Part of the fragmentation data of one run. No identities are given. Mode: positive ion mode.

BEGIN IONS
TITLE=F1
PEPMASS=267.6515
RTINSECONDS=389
72.9617 7
86.0978 14
104.1071 76
112.9915 51
118.9206 11
122.1067 9
124.9988 35
130.9994 26
136.9305 28
149.0122 8
154.9411 18
157.9062 7
162.9467 25
180.9566 27
184.0738 100
190.9642 17
192.9603 8
198.9736 13
210.9718 16
216.9817 11
236.9838 9
240.0323 21
END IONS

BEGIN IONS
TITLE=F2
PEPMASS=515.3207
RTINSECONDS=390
86.0975 2
95.0871 2
104.1075 47
135.1196 2
146.9844 5
184.0776 2
222.0568 2
297.1667 2
306.2852 1
313.2705 4
444.2189 1
459.2470 100
460.2549 14
462.2267 6
475.1017 2
477.2805 1
481.3301 2
485.7785 2
486.2917 2
513.2909 3
END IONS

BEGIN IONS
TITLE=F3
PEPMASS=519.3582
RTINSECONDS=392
86.0973 5
93.0699 4
104.1057 10
107.0860 3
109.1042 7
121.1036 7
125.0012 4
135.1163 4
146.9820 11
147.1187 3
149.1348 4
151.1492 5
184.0737 100
185.0785 7
247.2404 11
265.2564 10
266.2606 4
313.2740 9
339.2888 6
459.2480 30
460.2468 9
462.2254 5
END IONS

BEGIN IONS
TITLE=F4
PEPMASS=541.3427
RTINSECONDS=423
233.1841 5
541.3378 100
END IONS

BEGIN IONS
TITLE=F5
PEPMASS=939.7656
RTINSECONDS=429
323.2574 1
339.2234 3
345.2398 5
357.2304 6
358.2363 1
375.2436 3
376.2436 1
639.4870 100
640.4896 34
641.4902 12
642.4985 1
643.4812 2
END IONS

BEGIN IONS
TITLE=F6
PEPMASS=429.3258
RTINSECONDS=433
151.0764 31
300.8752 26
321.2077 43
339.2157 100
341.2245 31
357.2279 56
END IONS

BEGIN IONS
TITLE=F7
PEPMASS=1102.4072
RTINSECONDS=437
481.3664 26
482.3584 4
483.3730 3
644.0100 100
645.0145 13
END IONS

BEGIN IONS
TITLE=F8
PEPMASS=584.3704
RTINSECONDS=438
413.9845 4
504.3506 5
543.3317 11
544.3345 5
545.3657 4
558.0070 5
561.3478 100
562.3547 13
563.3500 7
579.3602 37
579.7737 4
580.3675 5
581.3571 4
582.4284 5
END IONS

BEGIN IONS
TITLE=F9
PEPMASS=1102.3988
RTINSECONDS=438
481.3643 19
482.3645 4
644.0087 100
645.0073 13
END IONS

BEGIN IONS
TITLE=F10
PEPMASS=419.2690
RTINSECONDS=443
107.0847 5
153.0060 5
159.1209 5
195.1419 5
247.1707 7
248.1748 4
265.2234 4
273.1837 4
355.2635 100
356.2672 9
357.2578 4
374.2748 4
411.2213 8
END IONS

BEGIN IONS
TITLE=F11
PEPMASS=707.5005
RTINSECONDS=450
306.2807 79
521.4803 79
535.3906 100
END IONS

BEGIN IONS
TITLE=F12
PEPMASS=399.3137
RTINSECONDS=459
283.2660 6
311.3004 8
319.1903 6
364.2591 6
382.2554 8
399.3087 100
END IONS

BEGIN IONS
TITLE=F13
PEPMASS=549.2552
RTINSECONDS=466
371.0550 4
421.2410 5
431.2431 8
433.1947 5
477.0645 3
493.2590 16
521.2517 26
522.2648 15
523.2649 10
546.3787 7
549.2487 100
END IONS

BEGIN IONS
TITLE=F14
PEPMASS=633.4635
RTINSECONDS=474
455.2956 5
455.3587 9
631.3770 17
633.4542 100
END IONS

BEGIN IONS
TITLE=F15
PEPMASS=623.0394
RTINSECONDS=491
269.9398 5
289.9421 6
331.9563 7
351.9629 6
353.9549 5
393.9729 12
413.9763 9
415.9727 12
455.9883 16
457.9833 6
475.9956 19
477.9872 34
478.9781 5
540.0057 89
541.0086 8
558.0195 28
559.0162 5
623.0332 100
END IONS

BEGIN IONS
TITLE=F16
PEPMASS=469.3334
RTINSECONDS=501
123.0422 2
187.0368 100
188.0408 16
189.0358 2
205.0487 5
306.2828 3
469.3309 15
END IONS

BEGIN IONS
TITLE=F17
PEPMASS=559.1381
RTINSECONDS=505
73.0455 2
85.1020 2
171.0275 2
203.0591 2
216.9227 2
286.0141 2
300.0743 2
301.0555 2
301.2055 2
342.3146 2
357.0664 3
358.0656 2
404.1912 2
411.2045 2
437.2786 2
557.3268 2
559.1310 100
END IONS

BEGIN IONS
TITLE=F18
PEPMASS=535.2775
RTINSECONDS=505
73.0464 4
207.0369 1
223.0644 5
225.0471 1
266.9960 2
281.0511 4
283.0284 1
285.0089 7
299.0617 5
300.0617 3
355.0698 8
356.0721 3
357.0680 2
434.2562 1
435.2543 7
447.2159 5
463.2867 1
506.2271 3
507.2755 16
508.2796 5
509.2898 1
535.2711 100
END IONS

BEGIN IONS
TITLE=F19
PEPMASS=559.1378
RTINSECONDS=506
158.9636 76
224.0603 91
225.0555 62
266.9991 82
268.9967 50
287.0101 64
299.0568 100
311.2179 85
313.2856 58
356.0764 58
357.0627 81
541.4390 49
557.2490 84
END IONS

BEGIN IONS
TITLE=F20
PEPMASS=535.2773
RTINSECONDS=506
73.0463 2
207.0282 2
223.0640 6
224.0634 2
225.0425 3
267.0005 3
281.0533 3
285.0118 6
286.0130 2
299.0617 6
300.0648 3
355.0720 6
356.0709 2
357.0693 2
371.0964 2
435.2538 4
436.2625 3
447.2161 4
506.2343 2
507.2746 11
508.2795 5
535.2707 100
END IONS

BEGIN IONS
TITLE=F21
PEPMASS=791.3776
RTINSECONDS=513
161.0457 15
171.0300 27
203.0530 17
213.0400 46
245.0651 17
267.0135 33
267.2697 27
327.0376 23
341.3054 63
383.3156 75
384.3232 16
387.0602 16
427.3081 64
437.2906 70
438.2923 21
469.3156 63
470.3203 29
497.3111 17
515.3220 100
516.3230 28
557.3305 47
558.3339 15
END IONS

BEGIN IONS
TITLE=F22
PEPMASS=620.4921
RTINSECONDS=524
289.9443 3
291.9404 5
329.9616 3
331.9513 7
349.9660 4
351.9623 5
352.9529 3
373.9644 4
391.9746 4
393.9733 8
413.9827 8
415.9747 6
455.9886 15
457.9812 7
475.9947 20
477.9900 32
478.9908 6
540.0085 100
541.0102 15
558.0161 25
559.0177 3
602.0251 3
END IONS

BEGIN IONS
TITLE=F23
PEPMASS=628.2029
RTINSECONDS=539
73.0469 16
149.0449 9
223.0620 44
225.0416 17
266.9955 12
281.0507 13
285.0086 28
286.0101 8
297.0855 8
299.0671 16
300.0639 13
341.0153 10
342.0127 9
355.0701 100
356.0731 42
357.0681 18
359.0282 16
361.0261 7
371.0984 15
373.0837 9
429.0883 8
625.0363 10
END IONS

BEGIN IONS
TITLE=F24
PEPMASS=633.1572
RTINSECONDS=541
73.0483 1
123.0420 1
184.8861 1
223.0650 4
225.0439 2
273.1416 1
282.0515 1
285.0104 2
287.0112 1
299.0615 2
300.0608 2
301.0671 1
355.0676 3
356.0739 4
357.0732 5
358.0721 1
361.0215 2
373.1006 1
629.4840 2
630.4868 2
631.4993 1
633.1489 100
END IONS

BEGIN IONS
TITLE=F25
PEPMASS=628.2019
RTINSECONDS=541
73.0474 16
167.0572 19
223.0623 70
225.0422 14
266.9996 27
281.0504 32
285.0111 43
286.0086 18
297.0789 20
299.0616 52
300.0617 18
341.0201 14
342.0151 13
355.0695 100
356.0743 62
357.0687 46
359.0282 57
360.0240 15
371.1033 50
372.1010 14
429.0894 16
431.0857 12
END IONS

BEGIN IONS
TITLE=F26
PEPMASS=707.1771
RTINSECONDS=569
115.9679 3
284.8191 3
299.0636 2
332.8280 3
355.0667 4
356.0704 2
357.0704 4
361.0303 3
623.4658 3
703.5325 5
705.5037 4
707.1686 100
END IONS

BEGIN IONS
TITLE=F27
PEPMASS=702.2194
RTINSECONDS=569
73.0473 8
223.0645 19
225.0448 15
266.9966 14
281.0500 16
285.0075 19
299.0619 44
301.0601 8
341.0272 9
351.0453 8
355.0728 100
356.0733 22
357.0717 38
358.0677 15
359.0317 42
371.1058 20
429.0898 29
431.0896 11
445.1111 10
END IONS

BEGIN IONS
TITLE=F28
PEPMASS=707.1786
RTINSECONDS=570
149.0442 1
198.8612 1
223.0641 2
225.0395 1
298.0808 1
299.0614 1
300.0615 1
301.0535 1
342.0218 1
355.0681 2
356.0694 3
357.0655 2
358.0715 1
360.0290 1
361.0255 1
373.0997 1
429.1006 1
431.0855 2
446.1232 1
648.4451 1
705.3882 1
707.1702 100
END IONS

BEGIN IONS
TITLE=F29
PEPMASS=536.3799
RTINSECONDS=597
90.9758 8
97.1016 5
184.8906 9
225.0466 7
254.0824 12
256.0989 30
281.2945 9
282.2846 15
283.2855 6
294.1108 7
299.0594 5
299.3082 8
309.1011 5
318.7907 8
363.7982 5
381.8033 5
426.7976 13
503.3372 5
518.3641 100
519.3710 30
520.3685 12
536.3774 11
END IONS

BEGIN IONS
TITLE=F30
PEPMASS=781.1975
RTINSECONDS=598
223.0636 2
224.0633 2
281.0522 3
285.0096 2
297.0825 2
298.0842 2
299.0629 5
300.0641 3
355.0706 14
356.0721 6
357.0696 7
359.0330 3
359.0658 2
360.0340 2
361.0302 3
371.1047 4
372.1023 4
373.0999 3
429.0919 4
430.0927 4
431.0896 3
781.1902 100
END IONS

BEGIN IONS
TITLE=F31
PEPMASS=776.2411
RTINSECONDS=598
149.0431 8
223.0665 25
225.0469 10
281.0519 15
285.0127 24
297.0839 15
299.0610 29
300.0635 12
341.0191 12
355.0721 100
356.0714 32
357.0704 19
359.0316 27
360.0281 13
371.1033 36
372.1031 21
373.0970 19
415.0417 9
429.0955 20
430.0921 15
445.1224 20
446.1299 8
END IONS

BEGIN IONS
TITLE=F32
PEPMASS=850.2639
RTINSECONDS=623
221.0926 7
223.0655 21
281.0536 11
282.0578 8
297.0801 15
298.0863 10
299.0646 26
300.0598 10
341.0214 11
355.0709 100
356.0721 37
357.0712 28
359.0291 19
371.1001 79
372.0999 35
373.1126 15
415.0375 7
429.0954 36
430.0973 18
431.0909 14
445.1219 33
446.1312 15
END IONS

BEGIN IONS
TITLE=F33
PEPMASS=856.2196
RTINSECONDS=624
223.0663 13
224.0650 10
225.0564 11
299.0628 18
300.0739 14
355.0714 38
356.0736 57
357.0728 42
358.0741 18
360.0298 10
361.0305 10
371.1031 27
372.1033 18
373.1004 32
374.0995 19
429.0897 9
430.0886 13
431.0892 18
432.0929 10
446.1224 18
447.1194 18
856.2142 100
END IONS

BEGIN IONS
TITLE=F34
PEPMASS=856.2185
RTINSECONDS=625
223.0663 7
299.0635 7
300.0677 6
301.0608 12
343.0195 7
355.0733 33
356.0718 27
357.0709 36
358.0728 10
359.0271 9
359.0631 5
360.0309 11
361.0281 6
371.1049 19
372.1046 15
373.1035 27
374.1017 8
430.0901 8
431.0960 9
445.1235 6
447.1164 10
856.2109 100
END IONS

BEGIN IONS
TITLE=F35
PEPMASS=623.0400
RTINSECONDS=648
90.9772 5
125.9938 4
184.8912 4
289.9458 5
291.9414 5
309.9507 4
323.1484 6
393.9698 12
411.9689 5
413.9827 7
415.9733 9
455.9910 10
456.9898 5
458.0045 8
475.9985 23
476.9960 6
477.9930 22
540.0083 78
541.0148 8
558.0233 27
559.0263 7
623.0376 100
END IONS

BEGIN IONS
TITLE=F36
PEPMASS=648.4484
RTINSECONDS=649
123.0416 5
157.1034 6
174.9780 4
183.0640 4
191.0349 4
226.9546 7
237.9398 4
247.8327 5
397.2286 6
417.2167 4
439.2321 6
605.5080 5
645.3375 4
645.4647 7
646.3364 4
646.5151 4
648.4432 100
END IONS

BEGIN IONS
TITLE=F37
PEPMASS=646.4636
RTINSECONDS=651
117.0923 73
193.0926 68
271.1188 73
309.1259 56
326.9915 51
375.1438 50
499.4593 49
643.3358 100
643.5633 64
END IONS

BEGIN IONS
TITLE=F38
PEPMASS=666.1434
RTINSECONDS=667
157.1070 57
191.0408 31
226.9540 100
362.9327 39
365.2074 40
430.9338 41
552.3405 32
END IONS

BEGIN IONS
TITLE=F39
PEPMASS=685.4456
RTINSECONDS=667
226.9526 12
237.1147 11
243.9464 6
249.1153 6
379.9565 5
514.3500 5
667.8033 6
683.3819 6
685.4453 100
END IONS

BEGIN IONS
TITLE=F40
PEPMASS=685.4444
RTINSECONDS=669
123.0423 4
158.9691 14
226.9590 5
237.1146 4
238.9249 5
253.1066 4
271.1137 4
283.1314 4
319.1907 3
323.1607 4
352.9080 5
381.1886 4
389.2054 4
519.2862 4
685.4448 100
END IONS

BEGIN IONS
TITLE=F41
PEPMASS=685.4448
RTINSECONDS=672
64.9779 1
90.9776 1
123.0448 1
137.0577 1
209.0794 1
218.9233 1
223.1049 1
260.9808 1
329.1644 1
385.0764 1
682.3812 1
683.4456 1
685.4451 100
END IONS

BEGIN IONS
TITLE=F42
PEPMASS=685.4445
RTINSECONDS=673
685.4446 100
END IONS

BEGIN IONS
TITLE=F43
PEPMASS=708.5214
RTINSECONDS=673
158.9684 9
217.0836 5
315.1191 6
337.1747 6
482.2262 5
495.2748 36
496.2830 11
551.3354 70
552.3427 28
607.3998 100
608.4081 36
609.4047 8
663.4623 74
664.4620 26
END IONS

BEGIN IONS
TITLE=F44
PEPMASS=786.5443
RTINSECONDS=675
64.9788 4
122.0984 31
123.0991 4
124.0890 100
226.9533 5
417.1745 3
474.3819 4
477.8792 3
485.0188 3
495.2822 8
551.3370 18
607.3987 30
608.3625 3
608.4070 9
663.4660 34
664.4717 25
665.4711 4
681.4810 4
783.1998 4
END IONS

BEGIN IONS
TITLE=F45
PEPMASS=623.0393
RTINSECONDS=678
123.0408 9
133.9917 8
158.9669 15
163.0754 11
284.8241 10
329.1679 8
331.9590 17
352.9507 9
353.1614 8
353.9584 12
376.3295 9
393.9743 29
413.9775 11
455.9882 8
475.9925 15
477.9923 31
540.0166 84
541.0273 8
549.9650 9
558.0260 36
621.4558 8
623.0396 100
END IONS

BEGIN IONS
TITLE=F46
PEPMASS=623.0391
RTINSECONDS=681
125.9928 9
156.9917 7
190.9743 8
216.9262 11
226.9523 11
253.9840 7
268.9862 7
295.1550 9
299.1580 7
331.9636 14
349.9754 10
393.9852 14
413.9850 11
415.9781 8
455.9898 13
476.0062 27
477.9995 39
478.9820 8
540.0132 84
558.0276 25
621.3254 7
623.0433 100
END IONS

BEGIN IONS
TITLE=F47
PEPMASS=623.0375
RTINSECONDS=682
123.0433 8
158.9640 16
216.9295 14
226.9575 9
294.1469 8
349.2020 11
413.9730 9
455.9917 12
475.9983 9
477.9887 21
479.0062 8
485.1236 9
540.0135 82
558.0229 21
620.4243 8
623.0411 100
END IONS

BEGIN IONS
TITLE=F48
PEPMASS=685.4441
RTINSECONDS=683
107.9699 2
158.9650 1
193.0875 1
216.9243 2
226.9565 2
242.9355 1
375.1008 1
409.2691 1
413.1790 1
496.3306 1
559.5308 1
677.4904 1
679.4591 1
683.3525 1
683.6019 1
685.4467 100
END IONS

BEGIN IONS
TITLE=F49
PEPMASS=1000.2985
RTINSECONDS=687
158.9671 17
216.9278 32
223.0661 25
226.9548 69
239.0975 16
299.0662 24
341.0267 18
355.0767 100
356.0753 38
359.0298 39
362.9284 21
371.1072 70
372.1104 45
373.1066 32
429.0930 37
430.0924 29
430.9179 16
431.0929 15
445.1278 37
446.1302 15
447.1286 17
503.1138 16
END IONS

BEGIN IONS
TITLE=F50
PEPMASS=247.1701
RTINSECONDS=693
66.0356 7
83.0621 6
107.0633 20
124.0894 100
125.0959 3
148.0894 18
165.1184 3
190.1277 3
END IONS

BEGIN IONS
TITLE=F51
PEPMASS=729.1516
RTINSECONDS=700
132.9929 7
200.9569 6
216.9267 6
226.9596 13
251.0943 5
277.0611 7
307.1554 6
339.1594 6
362.9315 10
685.4482 100
686.4514 61
687.4644 14
706.1588 10
706.8290 14
727.3998 6
END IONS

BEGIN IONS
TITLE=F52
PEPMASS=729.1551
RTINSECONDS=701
90.9794 5
145.0231 4
158.9633 6
216.9253 9
218.9207 4
226.9588 12
237.1181 7
243.9426 6
323.1429 5
352.9034 5
388.9488 5
429.0043 5
477.0074 4
578.9756 6
593.0070 5
596.3065 5
685.4464 100
686.4469 40
687.4490 5
706.1529 7
725.6091 5
727.4128 5
END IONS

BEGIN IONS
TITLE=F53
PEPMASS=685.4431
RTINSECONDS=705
158.9661 4
216.9274 3
226.9550 8
271.1176 3
323.1481 3
325.1545 3
401.1099 2
489.1477 2
682.4160 2
685.4466 100
END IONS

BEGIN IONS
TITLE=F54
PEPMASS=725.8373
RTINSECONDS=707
158.9662 8
200.9577 6
226.9598 15
348.2459 5
362.9220 6
453.2103 5
487.2306 7
489.0294 5
499.2163 6
557.3992 5
659.2842 5
685.4503 100
686.4561 49
687.4517 23
723.4965 9
725.8456 12
END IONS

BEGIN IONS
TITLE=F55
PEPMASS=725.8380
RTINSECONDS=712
216.9286 12
226.9547 13
255.1367 5
283.1396 5
362.9282 6
389.1588 5
525.3598 9
682.8667 5
685.4495 100
686.4454 49
687.4576 7
706.8323 7
723.3802 5
723.4880 5
725.8436 34
END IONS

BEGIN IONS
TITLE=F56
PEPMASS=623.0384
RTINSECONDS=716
90.9789 17
132.9915 10
158.9656 16
193.0899 10
217.0521 10
218.9216 11
226.9546 45
267.1269 13
291.9517 11
329.1710 14
331.9568 10
395.9789 10
415.9950 29
456.0042 13
475.9987 15
477.9995 22
540.0153 100
558.0306 21
619.4146 15
623.0405 87
END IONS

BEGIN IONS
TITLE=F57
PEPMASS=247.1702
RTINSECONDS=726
66.0348 3
83.0631 9
107.0628 13
124.0897 100
125.0920 5
148.0900 18
165.1185 9
234.2052 1
END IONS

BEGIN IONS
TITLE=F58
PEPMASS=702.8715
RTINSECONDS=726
90.9785 8
158.9675 13
200.9601 8
226.9564 100
227.9590 6
292.9671 2
294.9446 9
362.9329 28
363.9360 2
428.8703 2
430.9213 13
495.8684 2
END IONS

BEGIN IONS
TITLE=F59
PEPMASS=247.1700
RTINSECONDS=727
66.0362 4
83.0624 7
107.0628 10
124.0897 100
125.0916 5
148.0897 16
149.0935 1
165.1179 4
189.1159 2
END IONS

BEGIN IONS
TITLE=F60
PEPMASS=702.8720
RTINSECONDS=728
90.9780 7
158.9671 13
226.9566 100
227.9584 4
294.9435 5
362.9341 30
363.9412 1
430.9218 14
498.9084 2
END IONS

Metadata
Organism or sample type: Homo sapiens
MS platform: maXis
Preparation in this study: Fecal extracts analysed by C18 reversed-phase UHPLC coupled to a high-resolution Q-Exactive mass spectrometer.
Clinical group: ulcerative colitis
Material: feces
Study: IBD Severity Part 2 Human Samples
Keywords: Human, IBD, Fecal, Serum
Accession: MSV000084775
